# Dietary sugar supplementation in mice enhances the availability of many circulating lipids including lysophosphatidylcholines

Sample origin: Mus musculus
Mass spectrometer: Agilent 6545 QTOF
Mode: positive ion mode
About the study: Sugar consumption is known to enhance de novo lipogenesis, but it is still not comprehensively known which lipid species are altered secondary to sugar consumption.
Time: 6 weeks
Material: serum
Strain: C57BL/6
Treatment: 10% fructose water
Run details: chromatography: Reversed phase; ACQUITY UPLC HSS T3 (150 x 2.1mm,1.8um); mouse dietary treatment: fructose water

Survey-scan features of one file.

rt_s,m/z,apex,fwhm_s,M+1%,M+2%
133,515.4,4.3e2,6,-,-
134,237.2,5.8e2,8,-,-
134,630.4,5.7e2,9,-,-
134,317.2,4.7e2,7,-,-
135,244.3,1.8e3,6,-,-
135,484.3,1.9e3,2,-,-
135,172.2,1.6e3,5,-,-
135,389.3,5.0e2,6,-,-
135,249.2,3.8e2,4,-,-
135,702.4,3.1e2,6,-,-
135,246.2,2.7e2,3,-,-
136,502.3,7.8e2,7,-,-
136,559.4,7.8e2,7,-,-
136,516.3,3.1e2,4,-,-
137,415.2,8.0e2,8,-,-
137,389.3,5.4e2,4,-,-
138,343.3,1.4e3,5,28,-
138,240.2,7.1e2,7,-,-
139,568.3,1.5e3,8,38,-
139,499.3,8.4e2,7,-,-
139,171.1,4.1e2,5,-,-
140,498.8,1.1e3,7,-,-
140,725.0,9.4e2,12,-,-
140,996.6,4.3e2,6,-,-
140,214.9,2.8e2,6,-,-
140,272.3,1.4e3,3,-,-
140,390.9,3.6e2,5,-,-
141,225.2,4.6e2,4,-,-
142,524.3,9.2e2,8,49,-
142,267.2,7.5e2,9,-,-
142,480.3,6.0e2,4,-,-
142,302.2,1.2e3,6,-,-
142,725.5,9.2e2,13,-,-
142,254.3,8.3e2,6,-,-
142,307.2,3.1e2,5,-,-
143,484.0,7.5e2,10,-,-
143,483.6,7.4e2,11,-,-
143,285.2,4.5e2,5,-,-
143,726.0,4.4e2,7,-,-
143,804.5,3.7e2,11,-,-
144,848.5,3.5e2,18,-,-
144,277.2,3.1e2,6,-,-
145,572.4,5.5e2,9,-,-
145,1254.7,2.9e2,6,-,-
146,313.2,4.0e2,5,-,-
146,313.2,1.5e3,8,-,-
146,404.2,3.9e2,13,-,-
147,463.2,6.1e2,6,-,-
147,268.1,7.2e2,7,-,-
147,566.8,3.2e2,4,-,-
148,498.3,3.0e2,6,-,-
148,458.3,4.4e2,8,-,-
148,291.2,3.8e2,5,-,-
149,542.4,1.2e3,9,34,-
149,748.8,1.3e3,72,-,-
149,331.1,1.1e3,7,-,-
149,395.1,4.7e2,6,-,-
149,265.3,3.0e2,7,-,-
149,353.2,2.8e2,4,-,-
150,431.2,9.5e2,8,-,-
150,238.1,8.2e2,7,-,-
150,394.3,4.3e2,5,-,-
150,588.8,3.3e2,35,-,-
150,386.2,5.3e2,6,-,-
150,444.3,3.6e2,5,-,-
151,369.2,1.2e3,8,36,-
151,394.3,4.5e2,8,-,-
151,394.8,3.7e2,5,-,-
151,456.3,1.5e3,8,-,-
152,393.8,8.1e2,8,-,-
152,1078.8,6.0e2,127,-,-
152,786.5,5.7e2,7,-,-
152,357.3,9.0e2,6,-,-
152,269.2,4.3e2,7,-,-
152,470.3,4.0e2,7,-,-
153,457.3,4.6e2,6,-,-
153,251.2,3.2e2,4,-,-
154,279.2,5.7e2,23,-,-
154,704.9,4.9e2,133,-,-
155,251.1,6.7e2,9,-,-
156,297.2,1.3e3,13,-,-
156,251.2,9.1e2,4,-,-
156,323.1,7.8e2,7,-,-
156,405.1,5.3e2,5,-,-
156,473.4,9.2e2,8,28,-
156,221.1,3.8e2,6,-,-
156,412.9,3.3e2,8,-,-
156,848.5,2.9e2,5,-,-
157,487.4,1.6e3,8,33,-
157,334.3,4.5e2,8,-,-
157,202.9,4.4e2,13,-,-
158,256.3,5.1e2,22,-,-
158,502.4,4.3e2,3,-,-
158,1452.7,3.3e2,17,-,-
159,335.2,5.9e2,19,-,-
159,227.2,4.1e2,6,-,-
159,414.3,4.1e2,10,-,-
159,568.3,3.8e2,8,-,-
159,231.2,1.1e3,6,-,-
159,237.2,5.5e2,5,-,-
